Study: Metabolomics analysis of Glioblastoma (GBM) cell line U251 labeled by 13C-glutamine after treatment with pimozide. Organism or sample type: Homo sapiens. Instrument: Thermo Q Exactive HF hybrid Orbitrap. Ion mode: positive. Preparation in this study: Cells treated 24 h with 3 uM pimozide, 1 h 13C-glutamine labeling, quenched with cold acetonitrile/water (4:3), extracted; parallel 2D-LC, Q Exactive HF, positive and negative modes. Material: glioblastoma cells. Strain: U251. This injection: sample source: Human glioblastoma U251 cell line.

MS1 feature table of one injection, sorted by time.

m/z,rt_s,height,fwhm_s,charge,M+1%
109.019,1327,1.0e6,1,-,-
101.011,1327,9.9e5,1,-,-
97.009,1327,9.6e5,1,-,-
133.974,1327,9.6e5,1,-,-
125.972,1327,9.5e5,1,-,-
346.931,1327,8.7e5,1,-,-
319.920,1327,8.2e5,1,-,-
348.926,1327,8.0e5,1,-,-
140.975,1327,8.0e5,1,-,-
102.508,1327,7.4e5,1,-,-
309.898,1327,7.1e5,1,-,-
332.915,1327,6.9e5,1,-,-
174.956,1327,6.1e5,1,-,-
82.537,1327,5.1e5,1,-,-
163.965,1327,4.9e5,1,-,-
106.520,1327,4.7e5,1,-,-
79.997,1327,4.7e5,1,-,-
110.016,1327,4.6e5,1,-,-
293.884,1327,4.6e5,1,-,-
204.993,1327,4.5e5,2,-,-
360.947,1327,4.4e5,1,-,-
339.926,1327,4.4e5,1,-,-
97.953,1327,4.4e5,1,-,-
176.953,1327,4.2e5,3,-,-
127.967,1327,3.6e5,1,-,-
69.994,1327,3.5e5,1,-,-
350.875,1327,3.1e5,1,-,-
133.930,1327,3.0e5,6,-,-
346.880,1327,3.0e5,1,-,-
179.978,1327,3.0e5,1,-,-
72.336,1327,2.9e5,1,-,-
147.952,1327,2.7e5,1,-,-
172.107,1327,2.7e5,1,-,-
169.984,1327,2.7e5,1,-,-
185.982,1327,2.6e5,1,-,-
343.923,1327,2.5e5,1,-,-
332.865,1327,2.4e5,1,-,-
117.523,1327,2.4e5,1,-,-
359.876,1327,2.3e5,1,-,-
153.993,1327,1.5e5,1,-,-
154.977,1328,1.0e6,1,-,-
140.961,1328,9.5e5,1,-,-
142.991,1328,8.7e5,1,-,-
323.914,1328,8.2e5,1,-,-
89.002,1328,7.9e5,1,-,-
124.964,1328,7.6e5,1,-,-
119.957,1328,7.4e5,1,-,-
188.978,1328,7.3e5,1,-,-
112.967,1328,7.1e5,1,-,-
291.889,1328,6.5e5,1,-,-
128.963,1328,6.0e5,1,-,-
114.956,1328,5.9e5,1,-,-
325.910,1328,5.8e5,1,-,-
185.997,1328,4.7e5,1,-,-
337.930,1328,4.4e5,1,-,-
99.969,1328,4.1e5,1,-,-
125.986,1328,4.1e5,1,-,-
79.018,1328,3.7e5,1,-,-
120.965,1328,3.7e5,1,-,-
311.895,1328,3.7e5,1,-,-
334.910,1328,3.4e5,1,-,-
102.954,1328,3.2e5,1,-,-
232.728,1328,2.7e5,1,-,-
126.960,1328,2.6e5,1,-,-
98.515,1328,1.6e5,1,-,-
182.961,1328,4.0e5,2,-,-
226.012,1328,2.1e5,1,-,-
181.988,1328,7.2e5,1,-,-
196.004,1328,5.6e5,2,-,-
131.533,1328,2.6e5,1,-,-
195.993,1328,5.4e5,4,-,-
154.967,1328,3.8e5,6,-,-
224.989,1328,2.1e5,3,-,-
146.019,1328,1.6e5,4,-,-
441.296,1328,1.5e5,4,-,-
89.071,1328,1.8e5,1,-,-
126.972,1329,1.9e5,30,-,-
348.069,1330,2.1e5,14,-,-
131.930,1332,2.1e5,6,-,-
172.956,1332,3.2e5,6,-,-
87.004,1341,1.7e5,7,-,-
371.315,1343,4.4e5,0,-,-
74.096,1343,3.3e5,45,-,-
228.195,1343,2.0e5,0,-,-
69.045,1344,3.0e5,18,-,-
123.964,1347,1.8e5,38,-,-
74.060,1348,5.7e5,29,-,-
103.955,1348,4.9e5,37,-,-
105.954,1348,2.3e5,35,-,-
89.507,1350,1.9e5,26,-,-
121.966,1351,3.4e5,42,-,-
110.020,1352,1.0e6,19,-,-
315.919,1352,2.1e5,27,-,-
154.990,1353,5.5e5,27,-,-
138.995,1356,4.5e5,14,-,-
111.984,1356,3.4e5,35,-,-
128.950,1356,1.7e5,26,-,-
328.914,1356,1.6e5,29,-,-
153.979,1356,8.7e5,42,-,-
172.977,1356,6.5e5,54,-,-
301.904,1356,3.9e5,32,-,-
97.514,1356,3.8e5,25,-,-
99.014,1356,3.4e5,26,-,-
131.974,1356,3.4e5,45,-,-
87.004,1356,3.0e5,22,-,-
139.963,1356,2.8e5,44,-,-
72.937,1356,1.9e5,37,-,-
319.914,1356,1.8e5,32,-,-
332.922,1356,1.8e5,35,-,-
111.968,1356,2.2e5,40,-,-
198.004,1357,5.1e5,39,-,-
195.005,1357,4.0e5,38,-,-
174.988,1357,2.1e5,45,-,-
132.958,1358,4.3e5,39,-,-
74.060,1358,5.7e5,4,-,-
156.978,1359,5.8e5,41,-,-
191.971,1360,2.6e5,53,-,-
318.906,1360,1.6e5,37,-,-
287.888,1360,3.0e5,35,-,-
305.899,1362,1.9e5,37,-,-
171.989,1363,2.9e5,45,-,-
114.947,1363,2.2e5,40,-,-
190.987,1364,1.7e5,44,-,-
173.961,1364,1.6e5,39,-,-
97.039,1364,1.7e5,39,-,-
84.081,1366,2.5e5,2,-,-
180.989,1366,2.6e5,44,-,-
87.004,1369,1.9e5,3,-,-
84.081,1374,3.1e5,8,1,4
69.045,1374,3.0e5,20,-,-
84.081,1376,2.1e5,1,-,-
74.096,1377,2.2e5,9,-,-
69.045,1384,3.1e5,10,-,-
84.081,1387,2.5e5,14,1,5
74.096,1390,2.3e5,15,-,-
74.096,1403,2.1e5,2,-,-
74.096,1406,2.1e5,7,-,-
74.096,1413,2.2e5,5,-,-
84.081,1416,2.8e5,51,1,7
74.096,1437,2.3e5,9,-,-
84.081,1443,2.4e5,2,-,-
74.096,1452,2.3e5,8,-,-
84.081,1454,2.6e5,13,-,-
74.096,1456,2.4e5,8,-,-
84.081,1459,2.3e5,2,-,-
84.081,1461,2.4e5,1,-,-
84.081,1472,2.7e5,17,-,-
74.096,1478,2.4e5,5,-,-
74.096,1479,2.3e5,2,1,3
84.081,1481,2.6e5,2,-,-
74.096,1482,2.3e5,16,-,-
84.081,1483,2.4e5,6,-,-
